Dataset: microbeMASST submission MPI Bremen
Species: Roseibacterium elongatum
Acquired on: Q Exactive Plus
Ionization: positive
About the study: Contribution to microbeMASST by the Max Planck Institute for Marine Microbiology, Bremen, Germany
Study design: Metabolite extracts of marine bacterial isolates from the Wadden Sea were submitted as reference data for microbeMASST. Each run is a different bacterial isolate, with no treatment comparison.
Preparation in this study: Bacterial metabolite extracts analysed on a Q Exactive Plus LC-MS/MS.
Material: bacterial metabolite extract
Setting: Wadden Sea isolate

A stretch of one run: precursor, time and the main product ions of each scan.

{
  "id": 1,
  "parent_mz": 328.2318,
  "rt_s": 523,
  "msms": {"89.060": 27, "98.984": 100, "133.085": 24, "174.991": 13, "283.173": 5}
}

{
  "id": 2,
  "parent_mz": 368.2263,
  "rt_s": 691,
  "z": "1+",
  "msms": {"58.066": 41, "59.049": 27, "67.002": 100, "67.005": 42, "123.117": 92, "212.164": 26, "295.236": 33, "351.300": 26}
}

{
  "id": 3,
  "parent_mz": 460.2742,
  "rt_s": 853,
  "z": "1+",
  "msms": {"74.097": 22, "105.037": 6, "121.031": 17, "139.042": 13, "147.047": 16, "149.063": 6, "165.058": 27, "183.068": 20, "217.162": 11, "251.167": 12, "277.183": 12, "303.092": 12, "353.178": 5, "415.216": 100}
}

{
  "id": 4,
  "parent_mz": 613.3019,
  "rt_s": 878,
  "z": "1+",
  "msms": {"211.130": 13, "255.156": 34, "260.104": 13, "261.112": 18, "303.122": 28, "304.129": 40, "305.137": 56, "331.154": 52, "375.180": 100, "380.131": 5, "381.136": 32, "424.154": 30, "425.161": 39, "613.304": 46}
}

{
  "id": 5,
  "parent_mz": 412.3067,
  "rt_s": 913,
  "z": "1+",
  "msms": {"74.097": 100, "227.094": 15, "339.218": 23}
}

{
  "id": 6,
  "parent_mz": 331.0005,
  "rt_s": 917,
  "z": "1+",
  "msms": {"98.984": 100, "174.991": 5, "176.988": 10}
}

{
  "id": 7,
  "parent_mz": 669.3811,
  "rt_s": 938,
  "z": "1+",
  "msms": {"199.093": 7, "227.124": 4, "271.150": 6, "315.175": 5, "387.231": 7, "431.260": 100, "480.232": 30, "481.242": 65, "669.383": 71}
}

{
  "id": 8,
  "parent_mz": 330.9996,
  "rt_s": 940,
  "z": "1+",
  "msms": {"98.984": 100, "174.991": 5, "176.988": 10}
}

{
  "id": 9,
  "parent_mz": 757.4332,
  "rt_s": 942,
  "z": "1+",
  "msms": {"111.042": 5, "183.098": 6, "185.078": 5, "227.125": 5, "255.154": 4, "271.151": 7, "299.180": 16, "343.207": 32, "349.163": 9, "387.233": 61, "392.182": 8, "393.189": 31, "431.260": 78, "436.209": 19, "437.217": 46, "475.285": 9, "480.233": 23, "481.241": 46, "524.254": 5, "525.268": 6, "546.636": 5, "757.434": 100}
}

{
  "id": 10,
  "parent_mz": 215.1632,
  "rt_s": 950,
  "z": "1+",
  "msms": {"57.034": 100, "67.055": 8, "69.070": 7, "73.065": 5, "81.070": 30, "85.065": 21, "91.054": 6, "95.085": 89, "97.101": 25, "105.070": 5, "107.085": 32, "109.101": 35, "111.117": 6, "119.085": 14, "121.101": 7, "133.101": 14, "137.132": 6, "151.148": 58, "161.132": 66, "169.157": 29, "179.142": 20, "215.162": 76}
}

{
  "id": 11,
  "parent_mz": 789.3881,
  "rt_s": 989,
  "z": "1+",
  "msms": {"60.989": 5, "67.911": 11, "87.874": 5, "106.054": 5, "124.119": 5, "135.878": 5, "199.091": 6, "331.055": 6, "343.208": 90, "391.172": 11, "392.183": 50, "393.190": 84, "419.189": 12, "463.232": 100, "469.169": 22, "508.335": 6, "511.202": 6, "512.208": 51, "513.216": 67, "583.252": 20, "632.226": 8, "633.235": 8}
}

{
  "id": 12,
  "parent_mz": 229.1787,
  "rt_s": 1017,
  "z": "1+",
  "msms": {"55.055": 8, "57.034": 100, "67.055": 10, "69.070": 27, "81.070": 25, "83.086": 27, "85.065": 8, "95.086": 89, "97.065": 6, "97.101": 32, "109.101": 75, "119.085": 10, "121.101": 56, "123.117": 8, "135.116": 7, "137.095": 7, "147.116": 8, "165.163": 51, "175.147": 50, "183.173": 22, "211.167": 8, "229.177": 72}
}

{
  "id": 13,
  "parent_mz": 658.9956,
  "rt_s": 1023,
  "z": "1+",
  "msms": {"98.984": 100, "174.992": 30, "176.988": 26, "252.997": 6}
}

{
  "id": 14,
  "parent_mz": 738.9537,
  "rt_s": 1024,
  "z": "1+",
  "msms": {"190.873": 7, "208.884": 25, "210.881": 11, "212.939": 14, "212.984": 7, "226.894": 13, "230.949": 75, "232.947": 10, "248.915": 97, "248.958": 45, "250.912": 37, "266.926": 66, "268.923": 42, "270.980": 61, "271.929": 8, "272.978": 13, "284.939": 7, "288.991": 100, "293.995": 7, "306.955": 13, "324.966": 45, "326.966": 10}
}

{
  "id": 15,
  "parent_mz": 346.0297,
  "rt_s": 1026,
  "msms": {"91.054": 96, "98.984": 100, "254.247": 98, "264.883": 28}
}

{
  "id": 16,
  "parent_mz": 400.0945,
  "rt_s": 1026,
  "msms": {"66.996": 16, "67.000": 7, "67.001": 4, "74.097": 100, "76.020": 5}
}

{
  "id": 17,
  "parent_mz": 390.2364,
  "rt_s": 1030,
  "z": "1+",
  "msms": {"57.070": 100, "306.180": 65, "349.124": 7, "390.236": 11}
}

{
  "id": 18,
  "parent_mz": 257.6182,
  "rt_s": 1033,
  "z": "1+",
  "msms": {"57.070": 100, "216.093": 11, "225.099": 57}
}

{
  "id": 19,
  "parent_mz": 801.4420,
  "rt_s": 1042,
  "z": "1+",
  "msms": {"271.151": 5, "431.256": 5, "475.286": 97, "523.251": 18, "524.261": 43, "525.193": 4, "525.269": 100, "595.309": 40, "644.282": 18, "645.289": 24, "801.434": 10}
}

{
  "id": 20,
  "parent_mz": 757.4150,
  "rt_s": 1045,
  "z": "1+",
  "msms": {"387.232": 7, "431.260": 100, "479.228": 17, "480.235": 54, "481.242": 92, "551.285": 52, "600.258": 26, "601.265": 31, "757.419": 18}
}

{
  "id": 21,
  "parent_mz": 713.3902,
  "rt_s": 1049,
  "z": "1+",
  "msms": {"104.071": 6, "183.099": 5, "271.152": 6, "387.233": 94, "435.200": 21, "436.208": 52, "437.216": 100, "507.257": 64, "556.232": 23, "557.240": 34, "713.391": 24}
}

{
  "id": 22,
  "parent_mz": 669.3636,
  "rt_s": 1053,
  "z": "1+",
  "msms": {"343.207": 100, "391.174": 23, "392.182": 50, "393.190": 94, "463.231": 79, "512.207": 26, "513.214": 39, "669.364": 25}
}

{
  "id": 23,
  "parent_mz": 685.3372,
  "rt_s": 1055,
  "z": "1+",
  "msms": {"67.903": 4, "67.908": 6, "67.911": 5, "227.103": 6, "234.082": 4, "271.739": 5, "315.157": 6, "359.181": 100, "401.387": 4, "407.147": 39, "408.156": 89, "409.164": 93, "479.205": 75, "528.177": 28, "529.189": 44, "681.375": 5, "685.335": 25}
}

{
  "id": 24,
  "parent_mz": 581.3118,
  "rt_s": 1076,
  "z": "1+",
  "msms": {"67.916": 4, "255.157": 11, "299.183": 33, "304.130": 7, "305.139": 18, "349.164": 16, "375.180": 100, "425.160": 5, "440.343": 14, "581.314": 11}
}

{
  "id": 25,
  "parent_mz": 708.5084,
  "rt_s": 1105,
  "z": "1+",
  "msms": {"89.060": 16, "133.085": 12, "439.204": 13, "495.264": 100, "551.326": 92, "607.388": 26}
}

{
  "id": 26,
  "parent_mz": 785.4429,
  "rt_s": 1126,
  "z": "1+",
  "msms": {"66.982": 13, "184.073": 13, "331.150": 5, "447.233": 4, "535.288": 5, "579.312": 100, "628.285": 40, "629.294": 56, "785.440": 28}
}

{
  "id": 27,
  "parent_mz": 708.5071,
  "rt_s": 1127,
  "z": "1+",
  "msms": {"104.071": 14, "184.073": 11, "279.232": 6, "439.202": 11, "495.264": 100, "507.368": 9, "551.326": 85, "607.388": 30, "663.445": 5}
}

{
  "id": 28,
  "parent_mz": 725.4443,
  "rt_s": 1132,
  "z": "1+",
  "msms": {"184.073": 6, "315.177": 6, "519.312": 100, "568.286": 34, "569.295": 64, "725.445": 45}
}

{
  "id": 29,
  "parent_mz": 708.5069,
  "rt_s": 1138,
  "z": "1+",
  "msms": {"104.070": 5, "184.072": 22, "439.199": 11, "495.264": 100, "551.326": 82, "607.389": 26}
}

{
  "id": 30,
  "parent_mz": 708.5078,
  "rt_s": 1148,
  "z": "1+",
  "msms": {"104.070": 5, "184.073": 49, "439.201": 12, "495.264": 100, "551.326": 89, "607.388": 28}
}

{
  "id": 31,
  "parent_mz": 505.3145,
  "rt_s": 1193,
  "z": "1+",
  "msms": {"111.041": 3, "195.098": 5, "299.182": 74, "348.155": 25, "349.164": 67, "367.699": 3, "505.308": 100}
}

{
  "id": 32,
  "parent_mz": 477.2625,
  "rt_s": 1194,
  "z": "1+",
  "msms": {"116.034": 3, "124.139": 3, "271.130": 21, "320.105": 21, "321.112": 35, "394.402": 4, "455.108": 3, "477.262": 100}
}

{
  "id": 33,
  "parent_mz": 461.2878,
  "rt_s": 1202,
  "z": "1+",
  "msms": {"139.073": 2, "227.124": 2, "255.155": 39, "304.129": 26, "305.138": 58, "461.288": 100}
}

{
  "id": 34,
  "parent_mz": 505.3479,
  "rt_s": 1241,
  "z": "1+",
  "msms": {"67.914": 4, "102.905": 3, "111.042": 4, "117.120": 3, "137.165": 3, "195.099": 15, "236.050": 3, "251.125": 4, "299.182": 26, "311.260": 5, "348.155": 17, "349.163": 23, "393.207": 3, "429.717": 3, "505.354": 100}
}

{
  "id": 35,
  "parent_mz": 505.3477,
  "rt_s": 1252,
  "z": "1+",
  "msms": {"51.953": 2, "67.914": 3, "67.918": 3, "121.071": 3, "158.878": 3, "190.055": 2, "195.099": 22, "251.124": 12, "299.180": 23, "311.257": 12, "348.155": 3, "349.165": 23, "392.470": 3, "505.353": 100}
}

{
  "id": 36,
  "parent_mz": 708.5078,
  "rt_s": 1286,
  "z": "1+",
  "msms": {"439.202": 12, "495.264": 100, "551.327": 79, "607.389": 25}
}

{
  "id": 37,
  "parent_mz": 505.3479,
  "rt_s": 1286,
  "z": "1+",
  "msms": {"67.910": 4, "113.008": 3, "195.099": 25, "210.111": 3, "299.181": 21, "311.257": 5, "334.758": 3, "348.158": 3, "349.164": 15, "449.188": 3, "470.460": 3, "505.353": 100}
}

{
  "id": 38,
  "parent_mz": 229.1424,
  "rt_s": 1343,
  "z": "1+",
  "msms": {"57.034": 11, "67.055": 40, "83.086": 6, "109.101": 100, "119.085": 9, "137.095": 7, "155.106": 14, "173.116": 32, "229.141": 84}
}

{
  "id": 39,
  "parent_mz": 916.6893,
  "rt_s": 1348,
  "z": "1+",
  "msms": {"439.201": 12, "495.264": 100, "551.326": 62, "607.386": 18}
}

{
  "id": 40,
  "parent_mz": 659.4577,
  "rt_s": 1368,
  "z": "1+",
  "msms": {"120.966": 4, "128.032": 6, "164.007": 4, "183.043": 2, "332.219": 4, "401.241": 3, "419.250": 25, "496.444": 4, "518.426": 3, "526.423": 3, "554.413": 4, "572.426": 30, "597.456": 3, "641.447": 12, "659.458": 100}
}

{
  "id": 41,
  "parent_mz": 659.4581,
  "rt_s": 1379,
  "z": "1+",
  "msms": {"89.060": 3, "120.966": 2, "128.032": 8, "133.086": 2, "164.008": 2, "332.218": 5, "401.239": 2, "419.250": 27, "496.446": 3, "518.424": 2, "526.423": 3, "554.416": 4, "572.427": 34, "597.456": 3, "641.448": 12, "659.458": 100}
}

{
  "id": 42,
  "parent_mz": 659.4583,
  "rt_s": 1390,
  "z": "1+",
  "msms": {"120.966": 3, "128.032": 7, "164.008": 3, "183.043": 2, "332.218": 5, "401.240": 3, "419.250": 26, "496.445": 3, "518.425": 2, "526.422": 2, "554.415": 5, "572.426": 32, "597.459": 4, "641.448": 13, "659.458": 100}
}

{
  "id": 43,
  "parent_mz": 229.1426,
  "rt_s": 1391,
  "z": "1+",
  "msms": {"57.034": 10, "67.055": 35, "81.070": 4, "83.086": 5, "95.086": 6, "109.101": 100, "111.080": 4, "119.085": 8, "137.096": 7, "155.106": 18, "173.117": 34, "229.141": 72}
}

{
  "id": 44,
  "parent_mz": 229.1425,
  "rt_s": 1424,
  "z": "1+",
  "msms": {"57.034": 11, "59.050": 4, "67.055": 39, "81.070": 5, "83.086": 7, "95.086": 6, "109.101": 100, "119.085": 8, "137.096": 6, "155.106": 17, "173.117": 30, "229.141": 65}
}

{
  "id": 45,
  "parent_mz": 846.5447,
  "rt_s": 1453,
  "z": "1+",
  "msms": {"104.071": 68, "184.073": 17, "261.220": 10, "289.215": 100, "307.226": 44, "363.251": 11, "627.496": 25, "645.508": 6}
}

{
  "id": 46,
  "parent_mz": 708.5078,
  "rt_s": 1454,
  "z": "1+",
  "msms": {"104.071": 14, "439.202": 11, "495.264": 100, "507.402": 6, "551.327": 79, "607.389": 26}
}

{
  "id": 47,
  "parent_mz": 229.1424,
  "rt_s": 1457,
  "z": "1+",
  "msms": {"57.034": 10, "67.055": 36, "83.086": 6, "95.086": 6, "109.101": 100, "119.085": 10, "137.096": 7, "155.106": 17, "173.117": 30, "229.141": 75}
}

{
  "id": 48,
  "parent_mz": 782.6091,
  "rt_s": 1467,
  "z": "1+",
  "msms": {"60.045": 6, "184.073": 46, "282.277": 5, "306.313": 14, "324.324": 29, "342.335": 6, "570.557": 8, "588.569": 100}
}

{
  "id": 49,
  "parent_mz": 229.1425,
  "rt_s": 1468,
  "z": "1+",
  "msms": {"57.034": 11, "67.055": 38, "83.086": 4, "95.086": 6, "109.101": 100, "119.085": 8, "137.096": 5, "155.106": 16, "173.117": 28, "229.141": 73}
}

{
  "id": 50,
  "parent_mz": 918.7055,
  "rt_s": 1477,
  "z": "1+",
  "msms": {"439.203": 14, "495.264": 100, "551.327": 65, "607.389": 20}
}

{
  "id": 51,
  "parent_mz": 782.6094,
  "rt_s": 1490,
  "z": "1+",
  "msms": {"60.045": 7, "81.070": 4, "184.073": 42, "306.314": 15, "324.324": 30, "339.288": 4, "342.334": 6, "570.558": 6, "588.569": 100}
}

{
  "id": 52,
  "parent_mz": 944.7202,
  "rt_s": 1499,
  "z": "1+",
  "msms": {"439.202": 13, "495.264": 100, "551.327": 67, "607.389": 19}
}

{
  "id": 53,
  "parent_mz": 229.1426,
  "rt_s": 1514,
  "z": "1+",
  "msms": {"57.034": 11, "67.055": 39, "95.086": 6, "109.101": 100, "119.085": 8, "137.096": 6, "155.106": 17, "173.117": 30, "229.141": 73}
}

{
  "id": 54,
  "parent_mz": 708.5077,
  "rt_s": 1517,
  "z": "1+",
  "msms": {"439.202": 10, "495.264": 100, "551.326": 82, "607.388": 26}
}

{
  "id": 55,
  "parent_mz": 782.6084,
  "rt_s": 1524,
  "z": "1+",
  "msms": {"60.045": 7, "81.070": 4, "86.097": 6, "95.085": 4, "184.073": 67, "257.174": 6, "282.278": 5, "306.314": 17, "324.325": 31, "339.288": 5, "342.335": 6, "570.559": 6, "588.569": 100}
}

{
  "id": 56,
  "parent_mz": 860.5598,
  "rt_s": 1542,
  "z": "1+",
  "msms": {"104.071": 76, "184.073": 11, "261.221": 13, "289.215": 100, "307.226": 43, "363.251": 8, "641.510": 24, "659.519": 7}
}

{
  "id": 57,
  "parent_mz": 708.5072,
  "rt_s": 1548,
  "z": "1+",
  "msms": {"439.202": 11, "495.264": 100, "551.327": 81, "607.389": 29}
}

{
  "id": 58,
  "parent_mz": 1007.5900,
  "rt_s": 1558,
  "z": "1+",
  "msms": {"535.252": 4, "537.232": 24, "579.244": 9, "581.218": 5, "606.230": 19, "609.250": 15, "610.261": 66, "624.241": 96, "626.253": 14, "638.255": 25, "642.251": 13, "647.234": 12, "654.250": 32, "656.263": 26, "661.246": 5, "665.241": 11, "669.277": 18, "679.256": 28, "697.269": 100, "698.273": 9, "699.282": 21, "729.279": 4}
}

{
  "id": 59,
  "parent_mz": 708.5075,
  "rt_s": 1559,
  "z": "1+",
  "msms": {"439.201": 11, "495.264": 100, "551.327": 79, "607.389": 26}
}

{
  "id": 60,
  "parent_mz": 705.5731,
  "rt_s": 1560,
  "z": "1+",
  "msms": {"81.070": 5, "84.081": 9, "95.086": 4, "115.086": 5, "129.102": 35, "184.073": 100, "185.076": 15, "373.320": 4, "391.330": 9, "409.340": 18, "564.505": 13, "705.579": 14}
}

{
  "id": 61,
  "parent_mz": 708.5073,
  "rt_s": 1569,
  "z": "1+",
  "msms": {"439.202": 11, "495.264": 100, "551.327": 76, "607.389": 26}
}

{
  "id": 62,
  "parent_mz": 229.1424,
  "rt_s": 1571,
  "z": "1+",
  "msms": {"57.034": 11, "59.050": 4, "67.055": 35, "81.070": 5, "83.086": 5, "95.085": 5, "109.101": 100, "119.085": 7, "137.095": 8, "155.106": 18, "173.117": 29, "229.141": 69}
}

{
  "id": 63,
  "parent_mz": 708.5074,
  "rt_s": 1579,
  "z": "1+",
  "msms": {"439.202": 11, "495.264": 100, "551.327": 82, "607.389": 28}
}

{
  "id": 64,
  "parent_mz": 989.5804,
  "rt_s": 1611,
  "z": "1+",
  "msms": {"547.218": 10, "548.225": 17, "549.233": 8, "564.220": 8, "574.203": 7, "579.244": 12, "588.220": 12, "590.235": 9, "606.230": 80, "607.237": 12, "608.246": 37, "620.246": 18, "621.253": 12, "622.261": 36, "624.240": 13, "636.239": 12, "638.256": 52, "647.237": 13, "649.248": 12, "679.258": 16, "680.266": 24, "681.274": 100}
}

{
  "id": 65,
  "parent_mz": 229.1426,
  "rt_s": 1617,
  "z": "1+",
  "msms": {"57.034": 9, "67.055": 36, "81.070": 4, "95.086": 5, "109.101": 100, "119.086": 9, "137.095": 6, "155.106": 20, "173.117": 32, "229.141": 71}
}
